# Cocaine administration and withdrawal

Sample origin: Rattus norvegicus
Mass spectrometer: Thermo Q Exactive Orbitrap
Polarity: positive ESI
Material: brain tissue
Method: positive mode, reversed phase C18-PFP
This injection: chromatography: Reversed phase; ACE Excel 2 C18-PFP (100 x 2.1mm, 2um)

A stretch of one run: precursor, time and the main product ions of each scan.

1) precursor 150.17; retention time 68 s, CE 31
ABUNDANT (over 30%) | 104.08; 133.01

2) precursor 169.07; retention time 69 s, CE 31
LOW ABUNDANCE (up to 10%) | 126.07; 142.11
LESS ABUNDANT (10 to 30%) | 151.09; 152.05
ABUNDANT (over 30%) | 141.04

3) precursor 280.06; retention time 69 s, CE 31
ABUNDANT (over 30%) | 262.14

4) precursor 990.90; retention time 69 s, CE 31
LESS ABUNDANT (10 to 30%) | 589.58; 687.97; 825.26; 837.11; 913.22
ABUNDANT (over 30%) | 486.75; 567.42; 648.67; 664.19; 766.48; 810.49; 811.11; 927.06; 972.61

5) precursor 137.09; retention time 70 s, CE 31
LOW ABUNDANCE (up to 10%) | 65.14; 70.98; 85.12; 90.05; 94.22; 95.27; 104.19; 110.07; 117.99
LESS ABUNDANT (10 to 30%) | 119.10
ABUNDANT (over 30%) | 137.15

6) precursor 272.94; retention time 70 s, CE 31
ABUNDANT (over 30%) | 137.08

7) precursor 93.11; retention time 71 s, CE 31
LESS ABUNDANT (10 to 30%) | 57.15
ABUNDANT (over 30%) | 75.10

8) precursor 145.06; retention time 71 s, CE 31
LOW ABUNDANCE (up to 10%) | 86.18; 103.21
ABUNDANT (over 30%) | 85.11; 127.05

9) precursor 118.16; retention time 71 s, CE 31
ABUNDANT (over 30%) | 72.12

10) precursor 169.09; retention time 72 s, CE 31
LOW ABUNDANCE (up to 10%) | 107.12; 109.13; 124.08; 137.02; 140.05
LESS ABUNDANT (10 to 30%) | 123.14; 150.21; 152.08
ABUNDANT (over 30%) | 141.11; 151.09

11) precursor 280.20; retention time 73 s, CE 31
LESS ABUNDANT (10 to 30%) | 221.22
ABUNDANT (over 30%) | 262.08

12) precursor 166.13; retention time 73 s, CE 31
LOW ABUNDANCE (up to 10%) | 123.06; 137.34; 138.10; 147.05; 150.18; 166.11
LESS ABUNDANT (10 to 30%) | 120.21; 124.16; 148.19
ABUNDANT (over 30%) | 149.12

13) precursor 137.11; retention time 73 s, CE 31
LOW ABUNDANCE (up to 10%) | 57.10; 89.30; 91.10; 93.15; 94.06; 107.18; 108.15; 109.12; 110.13; 114.30; 121.00
LESS ABUNDANT (10 to 30%) | 101.14; 118.22
ABUNDANT (over 30%) | 81.16; 95.16; 100.04; 119.08; 137.15

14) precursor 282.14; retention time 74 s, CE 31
ABUNDANT (over 30%) | 150.09

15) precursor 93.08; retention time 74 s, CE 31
LOW ABUNDANCE (up to 10%) | 57.20
ABUNDANT (over 30%) | 75.06

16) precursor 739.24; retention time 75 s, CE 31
LOW ABUNDANCE (up to 10%) | 483.19; 525.26
LESS ABUNDANT (10 to 30%) | 274.21; 444.50; 445.38; 513.09; 557.14; 657.52; 684.13; 702.54; 720.45
ABUNDANT (over 30%) | 558.89; 576.34; 577.07; 604.17; 648.88; 721.28

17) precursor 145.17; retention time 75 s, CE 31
LOW ABUNDANCE (up to 10%) | 86.11
ABUNDANT (over 30%) | 85.09; 127.05

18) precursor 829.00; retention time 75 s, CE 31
LOW ABUNDANCE (up to 10%) | 502.91; 657.25; 666.16; 739.16; 808.29
LESS ABUNDANT (10 to 30%) | 325.04; 342.24; 485.87; 729.66; 738.24; 811.21
ABUNDANT (over 30%) | 486.73; 648.51; 810.43

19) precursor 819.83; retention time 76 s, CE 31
LOW ABUNDANCE (up to 10%) | 342.03; 411.59; 485.47; 527.88; 636.91; 689.49; 692.06; 713.78
LESS ABUNDANT (10 to 30%) | 327.50; 406.66; 408.49; 471.84; 510.35; 566.53; 568.87; 657.56; 660.91; 691.31; 729.20; 738.30; 740.04; 801.36; 809.16
ABUNDANT (over 30%) | 407.73; 488.82; 647.08; 728.48; 779.86

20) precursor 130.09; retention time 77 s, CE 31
ABUNDANT (over 30%) | 84.07

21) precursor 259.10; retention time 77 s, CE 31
LOW ABUNDANCE (up to 10%) | 241.08; 242.17
LESS ABUNDANT (10 to 30%) | 110.09
ABUNDANT (over 30%) | 127.07; 130.05

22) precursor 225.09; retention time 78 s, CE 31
ABUNDANT (over 30%) | 208.07

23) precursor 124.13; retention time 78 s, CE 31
ABUNDANT (over 30%) | 107.04

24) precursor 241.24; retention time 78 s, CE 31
LOW ABUNDANCE (up to 10%) | 168.16; 213.15; 223.13; 224.13; 241.23
LESS ABUNDANT (10 to 30%) | 84.09; 144.11; 197.15
ABUNDANT (over 30%) | 128.14; 196.09

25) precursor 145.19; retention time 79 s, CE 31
LOW ABUNDANCE (up to 10%) | 86.12; 103.17
ABUNDANT (over 30%) | 85.14; 127.04

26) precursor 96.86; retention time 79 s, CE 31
LOW ABUNDANCE (up to 10%) | 70.39; 82.06
ABUNDANT (over 30%) | 69.18; 79.16

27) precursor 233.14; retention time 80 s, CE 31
LOW ABUNDANCE (up to 10%) | 170.08; 187.14; 215.25
LESS ABUNDANT (10 to 30%) | 86.07
ABUNDANT (over 30%) | 104.08; 216.08

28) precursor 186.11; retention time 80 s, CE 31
LOW ABUNDANCE (up to 10%) | 168.31
LESS ABUNDANT (10 to 30%) | 140.17
ABUNDANT (over 30%) | 169.13

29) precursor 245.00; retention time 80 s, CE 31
ABUNDANT (over 30%) | 113.17

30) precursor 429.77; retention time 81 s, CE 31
LOW ABUNDANCE (up to 10%) | 137.20; 140.14; 222.93; 245.13; 266.87; 297.06; 340.59; 342.18; 354.30; 358.32; 367.23; 370.21; 371.22; 385.10; 386.34; 410.12
LESS ABUNDANT (10 to 30%) | 169.12; 300.88; 353.08; 388.27; 413.23; 418.56; 421.03
ABUNDANT (over 30%) | 162.05; 186.16; 294.00; 341.24; 412.21
